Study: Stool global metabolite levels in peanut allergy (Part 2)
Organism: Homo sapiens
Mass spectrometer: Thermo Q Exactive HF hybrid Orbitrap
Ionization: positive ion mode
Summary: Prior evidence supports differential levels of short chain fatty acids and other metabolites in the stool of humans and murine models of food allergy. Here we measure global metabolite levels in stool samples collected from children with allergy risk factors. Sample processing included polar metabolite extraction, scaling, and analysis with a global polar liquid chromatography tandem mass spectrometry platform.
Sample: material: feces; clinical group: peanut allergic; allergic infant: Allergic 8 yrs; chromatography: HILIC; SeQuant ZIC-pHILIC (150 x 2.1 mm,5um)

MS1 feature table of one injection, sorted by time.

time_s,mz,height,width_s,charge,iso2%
651,274.1101,2.5e5,18,1,-
651,450.1788,2.2e5,12,1,-
651,161.0926,2.0e5,17,-,-
651,232.0828,2.0e5,22,-,-
651,298.1300,1.5e5,20,-,-
651,214.1197,1.5e5,13,-,-
651,190.1444,1.3e5,29,-,-
651,281.1247,1.2e5,20,-,-
653,217.1545,4.7e5,16,-,-
653,236.1138,3.5e5,23,1,-
653,202.0703,2.7e5,19,-,-
653,286.1382,2.2e5,19,-,-
653,184.0611,1.7e5,16,-,-
653,158.1179,1.7e5,15,-,-
653,140.0347,1.5e5,10,-,-
653,281.1508,1.4e5,11,-,-
653,263.1223,1.3e5,17,-,-
653,133.1057,1.2e5,19,-,-
653,98.0608,1.2e5,17,-,-
654,202.0718,4.0e5,17,-,-
654,325.1741,3.7e5,22,1,-
654,217.1556,3.4e5,17,-,-
654,246.1823,3.1e5,16,1,-
654,264.1453,3.0e5,20,1,-
654,305.1326,2.3e5,13,-,-
654,358.1623,2.2e5,13,-,-
654,107.0660,2.2e5,10,-,-
654,220.0826,2.0e5,9,-,-
654,450.1738,1.9e5,11,1,-
654,263.1249,1.5e5,12,-,-
654,126.0915,1.4e5,12,-,-
654,156.0637,1.2e5,16,-,-
656,135.1020,3.8e5,16,-,-
656,373.1950,3.7e5,16,1,-
656,231.0987,3.5e5,32,1,-
656,162.1497,3.3e5,12,-,-
656,373.1986,3.1e5,16,1,-
656,238.0722,2.9e5,13,-,-
656,358.1590,2.7e5,13,-,-
656,121.0631,2.7e5,13,-,-
656,198.0981,2.4e5,20,-,-
656,192.0873,2.4e5,13,-,-
656,152.1287,1.9e5,17,-,-
656,242.1009,1.8e5,15,-,-
656,214.0720,1.7e5,19,-,-
656,119.7538,1.5e5,17,-,-
656,120.3794,1.2e5,10,-,-
656,323.1729,1.2e5,13,-,-
657,120.0415,5.1e5,6,-,-
657,118.0798,4.8e5,13,-,-
657,229.0811,3.2e5,13,-,-
657,180.0871,3.1e5,15,-,-
657,144.1025,2.9e5,24,-,-
657,234.0984,2.9e5,32,-,-
657,232.1304,2.4e5,14,-,-
657,238.0698,2.2e5,19,-,-
657,248.0939,2.1e5,17,-,-
657,126.0920,2.1e5,8,-,-
657,164.0298,2.0e5,14,-,-
657,232.1280,1.9e5,19,-,-
657,190.0716,1.9e5,16,-,-
657,223.1088,1.8e5,13,-,-
657,157.0742,1.8e5,13,-,-
657,232.0805,1.4e5,22,-,-
657,166.0868,1.4e5,23,-,-
657,120.1132,1.4e5,14,-,-
657,185.1653,1.3e5,28,-,-
659,190.1191,6.2e5,14,-,-
659,131.0457,4.7e5,10,-,-
659,325.1773,3.7e5,24,1,-
659,178.0594,3.1e5,13,-,-
659,120.0888,3.1e5,10,-,-
659,226.0697,2.1e5,12,-,-
659,179.0740,1.8e5,13,-,-
659,203.1401,1.6e5,9,-,-
659,341.1338,1.5e5,16,-,-
659,100.0764,1.2e5,12,-,-
660,229.0829,4.2e5,14,-,-
660,213.0602,4.1e5,14,-,-
660,164.0851,3.8e5,12,-,-
660,258.1103,3.5e5,12,-,-
660,178.0588,2.7e5,12,-,-
660,107.0497,2.3e5,29,-,-
660,242.1036,1.8e5,13,-,-
660,113.1079,1.6e5,14,-,-
660,203.1035,1.4e5,13,-,-
660,214.0699,1.4e5,27,-,-
662,146.0817,7.1e5,18,-,-
662,213.0587,4.4e5,14,-,-
662,186.0767,3.4e5,16,-,-
662,258.1084,3.3e5,15,-,-
662,269.1482,3.2e5,16,-,-
662,174.0514,3.1e5,11,-,-
662,269.1507,2.7e5,20,-,-
662,90.0707,2.7e5,5,-,-
662,213.0986,2.5e5,55,-,-
662,248.0962,2.3e5,16,-,-
662,240.0878,2.3e5,12,-,-
662,272.1590,1.6e5,16,-,-
662,141.0663,1.6e5,7,-,-
